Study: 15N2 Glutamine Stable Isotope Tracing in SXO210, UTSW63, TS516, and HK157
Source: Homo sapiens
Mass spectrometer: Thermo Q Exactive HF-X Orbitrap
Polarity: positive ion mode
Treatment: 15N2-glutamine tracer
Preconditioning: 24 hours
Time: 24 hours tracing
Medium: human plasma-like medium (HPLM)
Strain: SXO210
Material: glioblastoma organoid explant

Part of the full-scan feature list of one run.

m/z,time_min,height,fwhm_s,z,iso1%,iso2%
136.061,7.30,2.0e5,21,-,-,-
166.053,7.30,1.8e5,9,-,-,-
431.084,7.30,9.9e4,14,-,-,-
278.902,7.30,9.4e4,10,-,-,-
142.097,7.30,3.9e4,9,-,-,-
122.083,7.32,2.8e5,14,-,-,-
122.084,7.32,2.2e5,12,-,-,-
122.057,7.32,1.6e5,12,-,-,-
122.078,7.32,1.5e5,6,-,-,-
122.085,7.32,1.2e5,15,-,-,-
122.073,7.32,7.3e4,12,-,-,-
109.101,7.32,6.9e4,8,-,-,-
112.075,7.32,6.7e4,14,-,-,-
172.133,7.32,6.3e4,13,-,-,-
248.169,7.32,5.2e4,9,-,-,-
236.148,7.32,5.1e4,10,-,-,-
171.149,7.34,1.4e6,54,-,-,-
338.882,7.34,2.2e5,21,-,-,-
371.111,7.34,1.9e5,10,-,-,-
322.909,7.34,1.5e5,26,-,-,-
95.024,7.34,8.0e4,5,-,-,-
188.091,7.34,6.4e4,8,-,-,-
170.117,7.34,4.5e4,6,-,-,-
193.133,7.34,4.2e4,8,-,-,-
513.942,7.34,4.0e4,8,-,-,-
385.127,7.36,4.3e5,12,1,16,-
122.078,7.36,2.1e5,6,-,-,-
151.115,7.36,2.0e5,14,-,-,-
113.034,7.36,1.9e5,7,-,-,-
198.088,7.36,1.1e5,7,-,-,-
231.023,7.36,9.6e4,14,-,-,-
98.071,7.36,5.2e4,10,-,-,-
117.066,7.36,4.2e4,8,-,-,-
86.096,7.38,7.2e5,5,-,-,-
194.102,7.38,3.6e5,16,-,-,-
96.063,7.38,1.1e5,10,-,-,-
117.102,7.38,7.4e4,9,-,-,-
224.062,7.38,4.9e4,8,-,-,-
76.076,7.38,3.8e4,7,-,-,-
112.087,7.39,1.3e6,18,1,5,-
171.112,7.39,8.7e5,17,-,-,-
146.980,7.39,7.0e5,26,-,-,-
252.143,7.39,3.4e5,13,-,-,-
166.107,7.39,2.2e5,17,-,-,-
174.087,7.39,1.3e5,13,-,-,-
235.912,7.39,1.3e5,9,-,-,-
152.047,7.39,1.2e5,17,-,-,-
176.091,7.39,1.2e5,15,-,-,-
546.398,7.39,7.5e4,8,-,-,-
200.058,7.39,7.0e4,7,-,-,-
137.045,7.39,6.7e4,8,-,-,-
239.148,7.39,6.3e4,8,-,-,-
244.190,7.39,6.2e4,13,-,-,-
247.139,7.41,2.4e5,8,-,-,-
164.091,7.41,1.9e5,17,-,-,-
186.123,7.41,1.6e5,20,-,-,-
290.268,7.41,6.9e4,14,-,-,-
382.875,7.41,6.8e4,6,-,-,-
337.887,7.41,6.0e4,6,-,-,-
263.073,7.43,1.3e5,9,-,-,-
207.123,7.43,8.9e4,24,-,-,-
118.089,7.43,8.6e4,8,-,-,-
124.087,7.45,7.3e5,25,-,-,-
125.071,7.45,5.3e5,21,-,-,-
112.895,7.45,9.2e4,6,-,-,-
111.055,7.47,2.1e5,30,-,-,-
371.100,7.49,6.7e5,81,-,-,-
445.118,7.51,1.4e6,13,-,-,-
447.116,7.53,4.5e5,15,-,-,-
176.040,7.55,8.1e5,9,-,-,-
192.014,7.55,5.6e5,10,-,-,-
300.470,7.55,4.2e5,8,-,-,-
136.048,7.57,1.5e6,6,-,-,-
87.055,7.57,3.2e5,8,-,-,-
537.193,7.59,8.0e5,7,-,-,-
285.127,7.59,7.6e5,7,-,-,-
131.660,7.59,6.0e5,16,-,-,-
258.187,7.59,5.2e5,6,-,-,-
77.860,7.59,3.9e5,7,-,-,-
300.468,7.60,6.1e5,18,-,-,-
264.142,7.60,5.7e5,10,-,-,-
515.211,7.62,1.1e6,7,-,-,-
184.073,7.62,8.5e5,14,-,-,-
131.453,7.62,6.2e5,13,-,-,-
74.060,7.62,5.1e5,16,-,-,-
429.087,7.64,6.0e5,24,-,-,-
72.056,7.64,4.8e5,17,-,-,-
115.050,7.64,4.5e5,17,-,-,-
247.057,7.66,9.7e5,8,-,-,-
87.079,7.66,7.3e5,16,-,-,-
258.032,7.66,6.8e5,8,-,-,-
259.107,7.66,4.6e5,9,-,-,-
77.814,7.66,3.8e5,17,-,-,-
136.048,7.68,7.5e5,6,-,-,-
162.112,7.68,6.8e5,7,-,-,-
132.495,7.68,5.8e5,6,-,-,-
132.286,7.68,5.5e5,16,-,-,-
124.087,7.70,7.8e5,11,-,-,-
210.053,7.74,7.2e5,20,-,-,-
248.112,7.74,5.3e5,5,-,-,-
77.859,7.74,2.6e5,6,-,-,-
343.163,7.76,1.5e6,7,-,-,-
91.052,7.76,1.4e6,12,-,-,-
185.959,7.76,1.2e6,14,-,-,-
361.086,7.76,1.1e6,6,-,-,-
129.066,7.76,5.5e5,10,-,-,-
440.059,7.77,1.5e6,7,-,-,-
336.087,7.77,1.4e6,7,-,-,-
405.208,7.77,8.4e5,6,-,-,-
131.060,7.77,7.3e5,9,-,-,-
102.055,7.77,7.3e5,14,-,-,-
349.116,7.77,7.3e5,11,-,-,-
713.064,7.79,1.5e6,7,-,-,-
715.062,7.79,1.4e6,8,-,-,-
110.029,7.79,1.0e6,6,-,-,-
106.081,7.79,8.9e5,7,-,-,-
717.058,7.79,7.3e5,8,-,-,-
773.075,7.79,5.2e5,7,-,-,-
316.982,7.79,4.4e5,9,-,-,-
719.054,7.79,3.2e5,7,-,-,-
441.995,7.79,3.0e5,9,-,-,-
110.017,7.79,2.7e5,6,-,-,-
167.048,7.81,1.6e6,8,-,-,-
251.035,7.81,1.1e6,7,-,-,-
143.048,7.81,9.6e5,9,-,-,-
709.071,7.81,7.2e5,7,-,-,-
235.041,7.81,5.9e5,6,-,-,-
125.996,7.81,5.7e5,7,-,-,-
126.048,7.81,5.2e5,9,-,-,-
188.004,7.81,4.7e5,7,-,-,-
190.049,7.81,1.9e5,6,-,-,-
163.977,7.83,1.2e6,8,-,-,-
523.046,7.83,7.0e5,7,-,-,-
167.033,7.83,6.5e5,9,-,-,-
398.031,7.83,5.7e5,8,-,-,-
137.046,7.83,4.6e5,8,-,-,-
330.138,7.83,3.8e5,6,-,-,-
127.025,7.85,8.5e5,9,-,-,-
274.091,7.85,6.5e5,8,-,-,-
420.013,7.85,5.6e5,7,-,-,-
332.955,7.85,5.2e5,11,-,-,-
310.112,7.85,5.0e5,6,-,-,-
146.092,7.85,4.4e5,8,-,-,-
116.070,7.85,4.1e5,15,-,-,-
250.050,7.87,1.2e6,6,-,-,-
107.083,7.87,5.6e5,15,-,-,-
126.019,7.87,4.2e5,8,-,-,-
105.799,7.87,4.0e5,8,-,-,-
106.375,7.87,3.9e5,11,-,-,-
99.055,7.87,3.0e5,27,-,-,-
228.195,7.87,2.9e5,15,-,-,-
212.152,7.87,2.1e5,5,-,-,-
317.172,7.89,1.3e6,5,-,-,-
149.067,7.89,1.3e6,8,-,-,-
149.104,7.89,9.6e5,13,-,-,-
149.036,7.89,8.1e5,13,-,-,-
101.071,7.89,5.7e5,14,-,-,-
221.083,7.89,5.1e5,6,-,-,-
201.933,7.89,4.6e5,9,-,-,-
149.059,7.89,3.2e5,10,-,-,-
187.026,7.91,1.5e6,8,-,-,-
147.043,7.91,3.6e5,13,-,-,-
170.055,7.91,2.9e5,10,-,-,-
132.054,7.91,2.1e5,7,-,-,-
185.032,7.93,6.1e5,8,-,-,-
96.922,7.93,3.0e5,8,-,-,-
85.056,7.93,1.9e5,10,-,-,-
172.073,7.94,1.5e6,13,-,-,-
169.058,7.94,1.2e6,9,-,-,-
103.052,7.94,8.0e5,10,-,-,-
171.076,7.94,7.1e5,10,-,-,-
149.037,7.94,6.3e5,9,-,-,-
149.061,7.94,4.0e5,7,-,-,-
85.040,7.94,3.1e5,10,-,-,-
130.052,7.94,2.6e5,10,-,-,-
151.115,7.94,1.9e5,11,-,-,-
85.027,7.94,1.7e5,8,-,-,-
147.084,7.94,1.6e5,5,-,-,-
96.044,7.94,1.2e5,10,-,-,-
103.065,7.96,1.3e6,13,-,-,-
86.045,7.96,7.7e5,14,-,-,-
184.063,7.96,5.7e5,22,-,-,-
147.080,7.96,5.2e5,9,-,-,-
191.040,7.96,3.5e5,8,-,-,-
325.051,7.96,3.3e5,10,-,-,-
194.117,7.96,3.0e5,33,-,-,-
207.014,7.96,2.0e5,10,-,-,-
192.037,7.96,1.6e5,9,-,-,-
124.039,7.96,1.2e5,9,-,-,-
193.034,7.98,8.1e5,7,-,-,-
131.052,7.98,6.9e5,6,-,-,-
147.080,7.98,6.0e5,6,-,-,-
80.049,7.98,4.6e5,20,-,-,-
209.008,7.98,4.4e5,7,-,-,-
147.110,7.98,3.9e5,10,-,-,-
82.065,7.98,2.7e5,9,-,-,-
458.345,7.98,1.2e5,14,-,-,-
131.050,8.00,8.0e5,8,-,-,-
131.049,8.00,6.2e5,9,-,-,-
130.054,8.00,2.9e5,7,-,-,-
